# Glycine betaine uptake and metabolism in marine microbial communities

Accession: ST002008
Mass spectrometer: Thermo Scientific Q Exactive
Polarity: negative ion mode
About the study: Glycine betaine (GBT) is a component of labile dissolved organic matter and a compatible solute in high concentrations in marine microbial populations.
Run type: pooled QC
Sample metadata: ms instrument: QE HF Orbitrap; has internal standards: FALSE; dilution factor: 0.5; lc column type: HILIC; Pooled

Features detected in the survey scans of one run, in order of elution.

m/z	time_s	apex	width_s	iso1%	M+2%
339.9046	1094	1.3e5	9	-	-
110.0431	1094	1.3e5	13	-	-
158.0465	1094	1.1e5	10	-	-
135.0303	1095	1.0e5	7	-	-
94.0287	1097	2.0e5	12	-	-
101.0345	1097	1.4e5	8	-	-
113.0345	1097	1.4e5	17	-	-
198.9556	1097	1.3e5	7	-	-
157.0116	1097	1.3e5	19	-	-
179.0570	1097	1.2e5	8	-	-
80.9156	1097	1.0e5	6	-	-
138.0188	1098	1.4e5	27	-	-
96.0556	1099	1.6e5	8	-	-
141.0006	1099	1.5e5	21	-	-
150.0301	1099	1.5e5	8	-	-
135.0555	1099	1.2e5	7	-	-
130.0401	1100	7.5e5	10	-	-
118.0400	1100	6.5e5	6	-	-
157.0512	1100	5.7e5	15	-	-
123.0554	1100	5.2e5	13	-	-
147.0668	1100	4.0e5	7	-	-
160.0510	1100	3.4e5	8	-	-
172.0623	1100	3.1e5	9	-	-
60.9568	1100	2.9e5	38	-	-
190.0730	1100	2.4e5	13	-	-
227.9653	1100	2.3e5	46	-	-
216.0888	1100	1.9e5	13	-	-
107.0373	1100	1.8e5	14	-	-
120.0193	1100	1.7e5	10	-	-
127.0503	1100	1.4e5	5	-	-
123.9011	1100	9.9e4	14	-	-
60.9671	1101	5.2e5	18	-	-
133.0510	1101	4.3e5	7	-	-
184.0624	1101	2.2e5	8	-	-
174.0667	1101	1.6e5	17	-	-
225.0893	1101	1.4e5	8	-	-
134.9810	1101	1.4e5	35	-	-
205.0728	1101	1.1e5	8	-	-
248.9224	1102	2.0e5	13	-	-
112.9846	1102	1.2e5	7	-	-
256.9468	1103	1.8e5	13	-	-
80.0106	1103	1.5e5	14	-	-
101.0233	1105	1.7e5	14	-	-
129.0911	1106	1.4e5	18	-	-
171.1385	1106	1.3e5	13	-	-
61.0024	1107	5.7e5	6	-	-
214.9336	1107	1.3e5	12	-	-
94.0286	1107	1.4e5	8	-	-
135.9442	1107	1.2e5	21	-	-
144.0559	1108	3.8e5	9	-	-
139.0503	1108	2.2e5	7	-	-
272.9245	1108	2.0e5	43	-	-
61.0270	1110	3.2e5	16	-	-
227.9611	1110	1.8e5	19	-	-
215.0740	1112	2.0e5	254	-	-
61.0359	1114	3.5e5	23	-	-
213.0737	1114	1.5e5	8	-	-
165.0188	1115	1.2e5	10	-	-
257.9216	1116	8.4e4	7	-	-
171.1384	1117	1.6e5	9	-	-
339.9049	1117	1.3e5	10	-	-
201.0779	1117	1.1e5	8	-	-
100.0029	1118	1.2e5	10	-	-
131.0354	1119	7.8e5	8	-	-
82.0399	1119	6.6e5	5	-	-
107.0240	1119	6.6e5	5	-	-
95.0240	1119	6.0e5	4	-	-
124.0506	1119	5.5e5	5	-	-
108.0192	1119	5.2e5	8	-	-
110.0349	1119	5.0e5	4	-	-
111.0553	1119	4.6e5	5	-	-
97.0396	1119	4.4e5	8	-	-
140.0456	1119	2.9e5	6	-	-
65.9973	1119	2.9e5	6	-	-
134.0715	1119	2.7e5	18	-	-
146.0352	1119	2.5e5	8	-	-
139.0504	1119	2.3e5	18	-	-
119.0241	1119	1.7e5	9	-	-
101.0345	1119	1.6e5	19	-	-
96.0556	1119	1.6e5	19	-	-
225.0893	1119	1.2e5	8	-	-
200.0939	1119	8.1e4	6	-	-
61.0173	1120	6.6e5	10	-	-
61.0269	1120	3.0e5	10	-	-
67.0290	1120	2.7e5	16	-	-
190.9745	1120	1.9e5	33	-	-
110.0431	1120	1.4e5	9	-	-
88.0029	1122	1.4e5	16	-	-
248.9226	1122	1.4e5	8	-	-
304.9210	1124	1.5e5	12	-	-
214.0800	1125	1.5e5	21	-	-
60.9671	1126	6.7e5	5	-	-
222.9147	1126	1.3e5	21	-	-
214.9335	1126	1.1e5	15	-	-
65.9972	1127	3.9e5	8	-	-
100.0029	1127	1.4e5	8	-	-
129.0911	1127	1.4e5	13	-	-
121.0397	1128	4.4e5	14	-	-
133.0592	1128	1.4e5	22	-	-
120.0193	1128	1.3e5	18	-	-
121.0509	1129	7.7e5	11	-	-
159.0668	1129	7.1e5	14	-	-
107.0240	1129	6.5e5	10	-	-
93.0083	1129	5.0e5	6	-	-
149.0459	1129	4.5e5	10	-	-
111.0189	1129	3.9e5	16	-	-
161.0462	1129	3.5e5	7	-	-
166.0615	1129	3.2e5	6	-	-
96.0080	1129	3.1e5	6	-	-
84.0192	1129	3.1e5	9	-	-
140.0456	1129	3.0e5	11	-	-
113.0346	1129	3.0e5	17	-	-
164.0458	1129	2.9e5	7	-	-
98.0348	1129	2.6e5	8	-	-
96.0556	1129	2.6e5	14	-	-
146.0351	1129	2.3e5	14	-	-
172.0623	1129	2.3e5	14	-	-
123.0189	1129	2.3e5	12	-	-
94.0287	1129	2.2e5	11	-	-
173.0826	1129	2.0e5	13	-	-
165.0775	1129	2.0e5	9	-	-
135.0555	1129	1.9e5	9	-	-
216.0889	1129	1.9e5	26	-	-
201.0777	1129	1.8e5	12	-	-
205.0728	1129	1.7e5	6	-	-
179.0569	1129	1.7e5	8	-	-
178.0616	1129	1.6e5	11	-	-
138.0188	1130	1.6e5	32	-	-
158.0465	1132	1.5e5	11	-	-
135.0303	1132	1.2e5	9	-	-
119.0241	1134	2.8e5	9	-	-
133.0398	1134	2.3e5	13	-	-
227.9638	1135	2.3e5	17	-	-
60.9789	1136	3.0e5	22	-	-
88.0028	1136	1.5e5	9	-	-
61.0358	1138	3.1e5	27	-	-
265.9104	1139	1.7e5	17	-	-
127.0504	1139	1.5e5	6	-	-
61.9984	1141	2.0e5	5	-	-
112.9846	1141	1.1e5	18	-	-
214.0807	1142	1.5e5	25	-	-
171.1384	1143	1.2e5	27	-	-
214.9336	1145	1.0e5	9	-	-
61.0271	1146	2.9e5	11	-	-
101.0233	1146	1.7e5	14	-	-
89.0233	1146	1.4e5	13	-	-
227.9624	1147	2.5e5	25	-	-
90.0086	1148	6.5e5	15	-	-
99.0189	1148	5.6e5	5	-	-
93.0083	1148	5.5e5	12	-	-
67.0290	1148	3.8e5	6	-	-
127.0503	1148	2.2e5	6	-	-
61.9982	1148	2.1e5	7	-	-
206.9522	1149	2.0e5	157	-	-
256.9113	1149	1.6e5	13	-	-
101.0345	1149	1.6e5	140	-	-
280.9058	1150	2.1e5	18	-	-
60.9735	1150	2.1e5	14	-	-
190.0730	1150	2.0e5	17	-	-
157.0116	1150	1.5e5	10	-	-
133.9842	1151	1.4e5	25	-	-
98.9656	1151	9.9e4	6	-	-
118.0400	1152	7.8e5	10	-	-
121.0397	1152	4.4e5	11	-	-
201.0779	1152	2.7e5	11	-	-
165.0775	1152	1.7e5	8	-	-
100.0029	1152	1.4e5	34	-	-
272.9245	1152	1.4e5	32	-	-
172.0510	1152	9.0e4	9	-	-
148.9611	1153	3.8e5	148	-	-
114.9352	1153	1.7e5	60	-	-
88.0028	1153	1.2e5	9	-	-
171.0670	1154	7.1e5	8	-	-
61.0022	1154	6.2e5	9	-	-
198.0782	1154	3.3e5	9	-	-
113.0346	1154	2.6e5	16	-	-
138.0300	1154	2.1e5	13	-	-
82.0399	1156	7.6e5	5	-	-
107.0240	1156	7.6e5	7	-	-
150.0665	1156	7.4e5	7	-	-
157.0513	1156	7.3e5	13	-	-
133.0510	1156	7.3e5	4	-	-
125.0347	1156	6.9e5	6	-	-
65.9973	1156	6.9e5	8	-	-
95.0240	1156	6.7e5	7	-	-
108.0192	1156	6.5e5	16	-	-
124.0506	1156	6.3e5	12	-	-
162.0666	1156	6.2e5	9	-	-
149.0460	1156	5.9e5	6	-	-
107.0433	1156	5.8e5	11	-	-
111.0553	1156	5.5e5	5	-	-
186.0780	1156	5.0e5	19	-	-
202.0731	1156	4.4e5	14	-	-
138.0664	1156	4.0e5	9	-	-
161.0462	1156	3.8e5	17	-	-
134.0715	1156	3.5e5	8	-	-
69.0082	1156	3.5e5	11	-	-
111.0189	1156	3.3e5	12	-	-
76.9868	1156	3.3e5	9	-	-
173.0826	1156	3.3e5	15	-	-
